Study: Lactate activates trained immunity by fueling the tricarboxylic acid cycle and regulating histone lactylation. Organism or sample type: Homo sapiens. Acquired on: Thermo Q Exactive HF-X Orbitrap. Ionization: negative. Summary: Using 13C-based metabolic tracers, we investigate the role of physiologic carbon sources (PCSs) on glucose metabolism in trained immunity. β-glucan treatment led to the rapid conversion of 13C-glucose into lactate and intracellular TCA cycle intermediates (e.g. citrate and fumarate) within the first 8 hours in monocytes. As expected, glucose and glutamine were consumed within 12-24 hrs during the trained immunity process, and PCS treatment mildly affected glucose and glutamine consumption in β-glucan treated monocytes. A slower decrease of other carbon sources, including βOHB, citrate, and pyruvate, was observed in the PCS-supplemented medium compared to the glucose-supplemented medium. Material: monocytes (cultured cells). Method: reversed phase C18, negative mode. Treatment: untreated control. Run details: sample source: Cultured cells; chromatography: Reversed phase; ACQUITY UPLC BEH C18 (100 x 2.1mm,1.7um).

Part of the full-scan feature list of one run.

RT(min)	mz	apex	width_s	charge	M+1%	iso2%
5.73	600.3917	5.4e3	5	1	48	29
5.73	627.4123	6.1e3	5	1	45	-
5.73	436.1673	1.8e3	4	-	-	-
5.74	492.2018	2.6e3	4	-	-	-
5.76	404.1491	3.1e3	3	-	-	-
5.76	476.8117	2.5e3	15	-	-	-
5.77	516.2029	3.0e3	4	1	27	-
5.77	434.1978	9.9e3	4	1	22	-
5.77	456.1798	2.1e3	3	-	-	-
5.82	557.3329	9.6e3	3	-	-	-
5.83	494.2172	1.9e3	3	-	-	-
5.84	478.8667	1.9e3	15	-	-	-
5.85	558.3368	2.5e3	4	-	-	-
5.87	406.1648	2.1e3	3	-	-	-
5.91	494.8392	5.2e3	75	-	-	-
5.91	466.8212	1.9e3	2	-	-	-
5.92	606.2709	2.7e3	27	-	-	-
5.92	407.2087	1.5e4	56	-	-	-
5.92	451.1985	2.3e3	27	-	-	-
5.92	391.9080	1.8e3	10	-	-	-
5.93	468.1887	3.3e3	30	1	25	-
5.93	502.2681	2.5e3	7	-	-	-
5.93	468.8360	2.2e3	5	-	-	-
5.95	426.8519	1.9e3	12	-	-	-
5.96	478.8666	2.3e3	6	-	-	-
5.96	537.1752	1.9e3	4	-	-	-
5.96	476.2084	9.4e3	4	1	41	-
5.97	604.2551	5.5e3	55	-	-	-
5.97	401.0890	2.9e3	4	1	24	-
5.98	409.2243	1.3e4	52	1	32	-
5.99	550.2584	6.7e3	4	2	67	-
5.99	447.1885	2.3e3	3	-	-	-
6.00	590.1789	1.8e3	5	-	-	-
6.01	522.1902	4.8e3	5	1	35	-
6.03	494.2173	8.7e3	3	1	25	-
6.03	408.2120	3.5e3	54	-	-	-
6.03	441.1699	2.9e3	9	-	-	-
6.03	552.7976	2.6e3	2	-	-	-
6.03	464.2125	2.0e3	2	-	-	-
6.03	417.2141	2.0e3	4	-	-	-
6.03	478.8667	2.2e3	5	-	-	-
6.06	406.1648	7.5e3	4	-	-	-
6.07	605.2585	2.1e3	17	-	-	-
6.09	455.2287	2.3e3	7	-	-	-
6.09	450.2079	6.7e3	3	1	21	-
6.14	397.1879	5.0e3	7	1	24	-
6.14	399.2037	2.0e3	9	-	-	-
6.15	418.1565	2.3e3	3	-	-	-
6.17	478.8671	2.0e3	4	-	-	-
6.21	440.2125	4.9e3	4	1	42	-
6.21	496.2022	2.7e3	6	1	31	-
6.22	434.1517	3.8e3	3	-	-	-
6.26	412.1812	2.6e3	3	1	35	-
6.26	472.2200	1.9e3	19	-	-	-
6.26	459.1802	2.6e3	13	-	-	-
6.26	528.8266	2.1e3	30	-	-	-
6.26	462.8893	1.8e3	14	-	-	-
6.27	411.2399	1.0e4	9	1	27	-
6.28	404.8739	1.9e3	50	-	-	-
6.32	418.1566	5.3e3	3	-	-	-
6.32	549.1046	2.5e3	4	-	-	-
6.32	452.2335	2.2e3	8	-	-	-
6.32	437.2169	1.1e4	13	-	-	-
6.32	618.3104	5.9e3	4	1	32	-
6.32	511.2857	4.1e3	3	1	29	-
6.32	520.1745	3.6e3	4	1	29	-
6.35	460.8393	3.2e3	79	-	-	-
6.36	432.2251	5.3e3	11	-	-	-
6.36	438.2202	3.1e3	12	-	-	-
6.36	405.2059	2.9e3	10	-	-	-
6.36	500.2697	2.4e3	3	-	-	-
6.36	634.3047	1.8e3	6	-	-	-
6.37	486.1992	3.0e3	12	-	-	-
6.37	400.8579	2.2e3	4	-	-	-
6.38	505.2042	4.1e3	12	-	-	-
6.45	410.1653	3.3e3	5	1	24	-
6.45	574.7622	1.9e3	9	-	-	-
6.46	618.3107	4.3e3	4	1	34	-
6.46	429.1778	2.6e3	2	-	-	-
6.49	470.2044	5.6e3	33	-	-	-
6.49	431.2298	5.0e3	5	1	23	-
6.49	533.2253	3.4e3	3	-	-	-
6.49	530.2801	3.3e3	6	1	38	-
6.50	445.1824	2.1e3	11	-	-	-
6.51	419.1854	5.1e3	7	-	-	-
6.51	429.2142	4.2e3	12	1	29	-
6.53	446.2044	5.4e3	5	1	30	-
6.54	391.2321	8.6e3	3	1	16	-
6.54	454.8733	2.4e3	24	-	-	-
6.56	463.2117	1.9e3	5	-	-	-
6.57	453.2143	5.5e3	12	-	-	-
6.57	427.2349	2.3e3	4	-	-	-
6.57	473.2406	2.3e3	4	-	-	-
6.57	478.8665	2.2e3	9	-	-	-
6.57	476.8463	1.9e3	2	-	-	-
6.57	423.2325	3.3e3	4	-	-	-
6.57	452.2125	3.1e3	3	-	-	-
6.57	424.2363	1.8e3	2	-	-	-
6.58	607.3030	2.6e3	4	-	-	-
6.59	474.2164	2.1e3	7	-	-	-
6.60	606.8015	2.7e3	4	-	-	-
6.61	454.1916	1.8e3	6	-	-	-
6.62	452.2336	6.0e3	7	1	31	-
6.62	512.2697	3.7e3	3	1	42	-
6.62	413.2193	3.1e3	7	-	-	-
6.62	403.1906	2.6e3	5	-	-	-
6.63	616.2946	4.4e3	4	-	-	-
6.67	394.8918	1.2e4	94	1	8	-
6.67	618.3104	8.5e3	4	1	27	-
6.67	464.1840	6.0e3	5	1	35	-
6.67	413.2556	3.2e3	13	-	-	-
6.67	410.1654	3.2e3	6	-	-	-
6.67	400.8485	2.5e3	28	-	-	-
6.67	640.2927	2.2e3	4	-	-	-
6.67	614.3556	2.0e3	2	-	-	-
6.68	502.2238	7.6e3	4	1	22	-
6.68	484.8837	7.4e3	83	-	-	-
6.68	461.2414	4.3e3	9	-	-	-
6.68	562.8278	4.3e3	26	-	-	-
6.68	496.2022	4.2e3	6	-	-	-
6.69	413.1454	2.6e3	4	-	-	-
6.69	514.2127	2.5e3	10	-	-	-
6.71	459.2010	3.5e3	7	1	23	-
6.71	474.8548	2.9e3	20	-	-	-
6.71	446.9067	2.5e3	13	-	-	-
6.71	401.1748	2.4e3	11	-	-	-
6.71	546.8516	2.2e3	7	-	-	-
6.71	512.8616	1.9e3	6	-	-	-
6.71	510.2541	1.9e3	3	-	-	-
6.71	457.1412	1.8e3	3	-	-	-
6.71	455.2126	1.8e3	4	-	-	-
6.71	408.1495	1.8e3	2	-	-	-
6.71	400.9186	2.9e3	6	-	-	-
6.72	425.2014	1.8e3	7	-	-	-
6.74	505.2041	2.5e3	5	1	28	-
6.75	432.8688	7.5e3	95	-	-	-
6.75	500.8562	7.4e3	56	-	-	-
6.75	415.1733	3.6e3	3	-	-	-
6.75	540.2491	1.9e3	5	-	-	-
6.75	487.2383	1.8e3	3	-	-	-
6.76	392.9026	5.5e3	61	-	-	-
6.76	490.8273	4.4e3	46	-	-	-
6.76	552.8706	3.8e3	8	-	-	-
6.76	456.8888	3.7e3	40	-	-	-
6.76	408.2120	2.9e3	17	-	-	-
6.76	456.8623	2.7e3	8	-	-	-
6.76	416.8963	1.1e4	104	-	-	-
6.76	476.8460	2.1e3	4	-	-	-
6.76	645.2928	1.9e3	3	-	-	-
6.76	463.2564	1.8e3	19	-	-	-
6.76	536.8223	1.8e3	30	-	-	-
6.77	444.1886	2.8e3	26	-	-	-
6.77	640.2926	2.1e3	2	-	-	-
6.78	618.3109	6.4e3	4	1	30	-
6.78	530.2800	4.5e3	3	-	-	-
6.78	422.8400	4.2e3	103	-	-	-
6.80	534.2485	2.3e3	5	-	-	-
6.80	434.2230	9.3e3	4	1	22	-
6.80	439.2348	3.5e3	5	1	27	-
6.80	456.2054	2.5e3	2	-	-	-
6.81	460.1073	4.0e3	4	-	-	-
6.81	431.1752	1.8e3	10	-	-	-
6.82	638.2765	2.9e3	7	-	-	-
6.82	630.8165	1.9e3	15	-	-	-
6.83	616.2947	1.3e4	7	1	29	-
6.83	620.2878	2.9e3	15	-	-	-
6.84	514.2854	1.0e4	4	1	35	-
6.85	435.2034	5.1e3	10	-	-	-
6.85	557.2757	2.4e3	10	-	-	-
6.87	500.2080	2.6e3	4	-	-	-
6.88	393.2655	4.5e3	3	1	22	-
6.88	452.1937	4.4e3	13	-	-	-
6.88	472.2200	4.1e3	7	1	24	-
6.88	591.2794	2.8e3	20	-	-	-
6.88	412.1811	2.1e3	2	-	-	-
6.88	434.2406	2.0e3	5	-	-	-
6.91	590.2761	8.1e3	31	-	-	-
6.91	589.2637	5.7e3	16	-	-	-
6.91	532.2329	4.0e3	7	-	-	-
6.91	445.2010	3.7e3	13	-	-	-
6.91	455.2298	3.2e3	25	1	24	-
6.91	439.1988	2.0e3	6	-	-	-
6.91	471.2079	1.9e3	4	-	-	-
6.92	530.2803	1.7e4	3	1	23	-
6.92	401.2193	5.0e3	3	1	30	-
6.92	564.2603	3.8e3	5	1	26	-
6.92	574.2813	3.3e3	4	1	47	-
6.92	444.1804	2.6e3	4	-	-	-
6.92	404.1058	2.5e3	5	-	-	-
6.92	586.2447	4.4e3	7	-	-	-
6.92	480.2615	3.0e3	7	1	34	-
6.92	510.2543	2.3e3	3	1	36	-
6.94	634.3051	3.3e3	4	-	-	-
6.94	588.2602	1.7e4	23	-	-	-
6.94	448.2353	3.2e3	4	-	-	-
6.95	415.2712	2.9e3	6	-	-	-
6.96	405.1932	6.5e3	9	1	31	-
6.97	580.2584	5.9e3	3	1	27	-
6.97	536.8940	1.8e3	7	-	-	-
6.98	461.2167	3.2e3	25	-	-	-
